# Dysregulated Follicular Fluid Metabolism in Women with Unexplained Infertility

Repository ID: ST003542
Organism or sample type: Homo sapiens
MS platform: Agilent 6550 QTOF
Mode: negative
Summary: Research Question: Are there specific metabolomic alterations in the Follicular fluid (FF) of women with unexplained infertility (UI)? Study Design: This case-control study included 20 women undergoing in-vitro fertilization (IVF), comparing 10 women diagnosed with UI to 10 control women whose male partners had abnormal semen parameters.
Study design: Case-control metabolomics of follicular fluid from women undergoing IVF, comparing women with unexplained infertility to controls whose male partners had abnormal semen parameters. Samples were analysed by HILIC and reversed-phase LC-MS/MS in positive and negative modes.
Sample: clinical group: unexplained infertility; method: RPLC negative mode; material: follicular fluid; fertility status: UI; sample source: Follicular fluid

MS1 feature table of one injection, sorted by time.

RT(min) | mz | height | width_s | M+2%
21.51 | 173.8381 | 4.0e2 | 21 | -
21.52 | 170.9410 | 1.1e3 | 80 | -
21.52 | 270.7935 | 7.3e2 | 88 | -
21.52 | 196.9396 | 5.3e2 | 18 | -
21.52 | 229.8707 | 4.9e2 | 33 | -
21.52 | 238.8908 | 4.3e2 | 23 | -
21.56 | 270.9020 | 1.1e3 | 10 | -
21.56 | 272.8993 | 6.7e2 | 20 | -
21.56 | 196.9798 | 5.0e2 | 6 | -
21.56 | 212.9659 | 4.8e2 | 10 | -
21.56 | 244.9778 | 4.5e2 | 8 | -
21.56 | 322.7315 | 4.3e2 | 7 | -
21.56 | 214.9919 | 4.1e2 | 9 | -
21.57 | 264.9860 | 6.9e2 | 49 | -
21.57 | 134.9142 | 5.5e2 | 7 | -
21.57 | 143.8638 | 4.5e2 | 12 | -
21.57 | 270.9779 | 4.1e2 | 7 | -
21.57 | 146.9826 | 3.8e2 | 27 | -
21.57 | 302.9855 | 3.8e2 | 10 | -
21.59 | 202.9149 | 3.9e2 | 10 | -
21.59 | 292.9808 | 3.6e2 | 11 | -
21.59 | 215.8648 | 3.6e2 | 8 | -
21.61 | 210.8382 | 4.7e2 | 27 | -
21.61 | 296.9893 | 3.7e2 | 14 | -
21.61 | 288.8709 | 3.5e2 | 10 | -
21.61 | 306.9933 | 3.1e2 | 7 | -
21.62 | 180.9818 | 9.7e2 | 12 | -
21.62 | 232.9807 | 6.2e2 | 13 | -
21.62 | 266.9831 | 5.2e2 | 15 | -
21.62 | 212.9934 | 3.6e2 | 21 | -
21.62 | 373.0058 | 3.5e2 | 6 | -
21.64 | 155.9062 | 7.9e2 | 45 | -
21.64 | 280.9817 | 5.5e2 | 19 | -
21.64 | 127.8667 | 5.4e2 | 47 | -
21.64 | 171.0160 | 5.1e2 | 24 | -
21.64 | 179.8358 | 4.7e2 | 17 | -
21.64 | 300.9872 | 4.6e2 | 10 | -
21.64 | 241.0068 | 3.0e2 | 7 | -
21.66 | 296.9455 | 4.9e2 | 32 | -
21.66 | 114.9291 | 4.5e2 | 5 | -
21.66 | 208.9831 | 4.3e2 | 18 | -
21.66 | 252.8964 | 4.2e2 | 11 | -
21.66 | 142.9125 | 3.9e2 | 22 | -
21.66 | 326.9842 | 3.7e2 | 13 | -
21.66 | 246.9929 | 3.5e2 | 10 | -
21.66 | 176.9938 | 3.5e2 | 12 | -
21.67 | 256.9525 | 5.8e2 | 22 | -
21.67 | 286.9906 | 5.1e2 | 10 | -
21.67 | 168.9865 | 5.0e2 | 4 | -
21.67 | 250.8948 | 4.8e2 | 9 | -
21.67 | 220.9803 | 4.7e2 | 12 | -
21.67 | 257.9195 | 3.6e2 | 18 | -
21.69 | 180.9697 | 1.0e3 | 22 | -
21.69 | 258.9131 | 1.0e3 | 11 | -
21.69 | 121.0262 | 6.3e2 | 17 | -
21.69 | 212.8900 | 5.6e2 | 44 | -
21.69 | 254.7650 | 4.8e2 | 51 | -
21.69 | 276.9283 | 3.6e2 | 9 | -
21.69 | 320.9917 | 3.2e2 | 6 | -
21.71 | 154.9489 | 1.3e3 | 16 | -
21.71 | 159.8420 | 1.0e3 | 63 | -
21.71 | 291.0042 | 4.7e2 | 9 | -
21.71 | 200.9495 | 4.4e2 | 12 | -
21.71 | 228.9869 | 4.3e2 | 10 | -
21.71 | 133.8837 | 4.3e2 | 34 | -
21.71 | 216.9830 | 4.1e2 | 9 | -
21.71 | 185.8709 | 3.9e2 | 14 | -
21.72 | 135.8932 | 5.7e2 | 16 | -
21.72 | 222.8416 | 5.4e2 | 17 | -
21.72 | 226.9900 | 4.9e2 | 5 | -
21.72 | 228.8479 | 4.2e2 | 11 | -
21.72 | 236.9736 | 3.6e2 | 8 | -
21.76 | 280.9317 | 7.6e2 | 20 | -
21.76 | 284.9955 | 3.6e2 | 13 | -
21.76 | 152.8552 | 3.1e2 | 10 | -
21.76 | 181.8935 | 2.7e2 | 7 | -
21.78 | 178.9762 | 8.3e2 | 9 | -
21.78 | 176.9137 | 6.2e2 | 44 | -
21.78 | 196.9782 | 4.0e2 | 11 | -
21.78 | 150.9428 | 4.0e2 | 10 | -
21.79 | 192.8833 | 6.6e2 | 47 | -
21.79 | 162.9918 | 4.8e2 | 11 | -
21.79 | 144.9889 | 3.4e2 | 9 | -
21.81 | 170.9837 | 7.0e2 | 26 | -
21.81 | 214.9206 | 5.6e2 | 23 | -
21.81 | 218.9812 | 5.4e2 | 17 | -
21.81 | 230.9012 | 5.2e2 | 36 | -
21.81 | 232.9816 | 4.3e2 | 34 | -
21.81 | 323.0064 | 3.9e2 | 12 | -
21.83 | 218.9847 | 7.1e2 | 9 | -
21.83 | 310.9106 | 6.3e2 | 66 | -
21.83 | 254.9818 | 5.3e2 | 15 | -
21.83 | 190.8881 | 5.0e2 | 34 | -
21.83 | 260.9255 | 4.8e2 | 14 | -
21.83 | 306.9958 | 4.3e2 | 13 | -
21.83 | 372.9272 | 4.2e2 | 17 | -
21.84 | 280.9340 | 8.7e2 | 28 | -
21.84 | 157.9045 | 6.7e2 | 23 | -
21.84 | 286.8734 | 5.2e2 | 38 | -
21.84 | 148.9458 | 5.0e2 | 17 | -
21.84 | 198.9952 | 4.0e2 | 19 | -
21.86 | 266.7970 | 7.6e2 | 18 | -
21.86 | 228.9567 | 5.3e2 | 23 | -
21.86 | 168.9876 | 5.0e2 | 6 | -
21.86 | 187.8691 | 4.9e2 | 25 | -
21.86 | 408.8918 | 4.3e2 | 31 | -
21.88 | 140.9922 | 4.7e2 | 10 | -
21.88 | 196.9833 | 4.5e2 | 8 | -
21.88 | 308.9934 | 4.3e2 | 28 | -
21.89 | 270.9022 | 1.2e3 | 8 | -
21.89 | 246.9950 | 5.8e2 | 17 | -
21.89 | 194.9029 | 4.6e2 | 9 | -
21.91 | 216.9182 | 5.6e2 | 13 | -
21.91 | 279.8515 | 5.1e2 | 79 | -
21.93 | 178.9726 | 6.6e2 | 16 | -
21.93 | 296.9007 | 5.9e2 | 8 | -
21.93 | 348.8795 | 5.1e2 | 20 | -
21.93 | 190.8857 | 3.8e2 | 5 | -
21.93 | 169.0049 | 3.7e2 | 9 | -
21.93 | 229.0062 | 2.6e2 | 10 | -
21.96 | 204.8215 | 7.2e2 | 57 | -
21.96 | 254.9849 | 5.8e2 | 9 | -
21.96 | 266.9818 | 4.6e2 | 6 | -
21.96 | 210.9962 | 4.5e2 | 21 | -
21.96 | 191.8124 | 3.4e2 | 13 | -
21.98 | 126.8997 | 5.7e2 | 28 | -
21.98 | 228.9839 | 5.5e2 | 14 | -
21.98 | 236.8943 | 5.4e2 | 10 | -
21.98 | 202.9142 | 4.9e2 | 30 | -
21.98 | 194.9844 | 4.4e2 | 19 | -
21.99 | 162.0136 | 5.9e2 | 14 | -
21.99 | 200.9571 | 5.4e2 | 17 | -
21.99 | 202.9905 | 4.9e2 | 37 | -
21.99 | 284.9903 | 3.5e2 | 23 | -
22.01 | 230.9980 | 4.8e2 | 10 | -
22.01 | 315.8278 | 4.7e2 | 63 | -
22.01 | 288.8734 | 4.6e2 | 15 | -
22.01 | 142.9903 | 4.1e2 | 28 | -
22.01 | 322.9894 | 4.1e2 | 17 | -
22.01 | 326.9843 | 3.7e2 | 14 | -
22.03 | 250.8987 | 6.4e2 | 41 | -
22.03 | 260.9240 | 5.4e2 | 10 | -
22.03 | 340.9956 | 4.6e2 | 6 | -
22.03 | 212.8526 | 4.3e2 | 23 | -
22.03 | 121.0258 | 3.6e2 | 12 | -
22.04 | 180.9845 | 1.2e3 | 40 | -
22.04 | 232.9232 | 1.0e3 | 45 | -
22.04 | 224.9929 | 4.4e2 | 32 | -
22.06 | 186.8698 | 7.4e2 | 47 | -
22.06 | 261.8094 | 4.5e2 | 19 | -
22.06 | 130.9636 | 4.5e2 | 25 | -
22.08 | 202.7990 | 6.8e2 | 52 | -
22.08 | 210.9293 | 5.7e2 | 9 | -
22.08 | 278.9367 | 5.7e2 | 54 | -
22.08 | 373.0038 | 3.4e2 | 11 | -
22.09 | 134.8624 | 9.9e2 | 9 | -
22.09 | 276.9851 | 3.8e2 | 18 | -
22.09 | 248.9186 | 3.5e2 | 16 | -
22.11 | 152.9749 | 9.1e2 | 27 | -
22.11 | 268.9049 | 5.9e2 | 13 | -
22.11 | 194.9848 | 5.7e2 | 7 | -
22.11 | 200.9514 | 4.7e2 | 16 | -
22.11 | 178.8526 | 4.3e2 | 16 | -
22.11 | 137.0206 | 3.9e2 | 19 | -
22.13 | 155.9073 | 8.1e2 | 49 | -
22.13 | 218.9836 | 6.3e2 | 35 | -
22.13 | 242.9798 | 6.0e2 | 11 | -
22.13 | 228.9518 | 5.7e2 | 10 | -
22.13 | 300.9855 | 5.5e2 | 29 | -
22.13 | 236.8932 | 5.4e2 | 24 | -
22.13 | 372.9275 | 3.9e2 | 18 | -
22.16 | 256.7630 | 8.5e2 | 80 | -
22.16 | 210.9449 | 6.7e2 | 12 | -
22.16 | 252.8949 | 5.6e2 | 18 | -
22.16 | 292.9820 | 4.2e2 | 13 | -
22.16 | 270.9790 | 3.9e2 | 8 | -
22.16 | 336.9921 | 3.7e2 | 9 | -
22.18 | 236.9765 | 6.2e2 | 9 | -
22.18 | 150.9781 | 5.1e2 | 9 | -
22.18 | 185.8712 | 5.0e2 | 20 | -
22.18 | 120.9338 | 4.6e2 | 17 | -
22.18 | 314.9826 | 4.4e2 | 9 | -
22.18 | 165.0147 | 2.9e2 | 8 | -
22.20 | 178.9756 | 8.3e2 | 18 | -
22.20 | 256.9499 | 5.7e2 | 34 | -
22.20 | 226.9900 | 4.3e2 | 34 | -
22.20 | 340.9961 | 3.9e2 | 9 | -
22.20 | 145.8807 | 3.9e2 | 15 | -
22.20 | 207.0031 | 3.7e2 | 6 | -
22.20 | 256.2325 | 2.7e2 | 14 | -
22.21 | 266.7958 | 6.4e2 | 8 | -
22.21 | 150.9435 | 4.1e2 | 25 | -
22.21 | 182.9827 | 4.0e2 | 14 | -
22.21 | 282.9762 | 3.9e2 | 6 | -
22.25 | 326.9846 | 2.9e2 | 12 | -
22.26 | 171.0165 | 4.7e2 | 18 | -
22.26 | 308.9893 | 4.5e2 | 19 | -
22.28 | 214.9951 | 3.3e2 | 11 | -
22.30 | 270.7936 | 6.0e2 | 6 | -
22.30 | 103.9168 | 5.2e2 | 21 | -
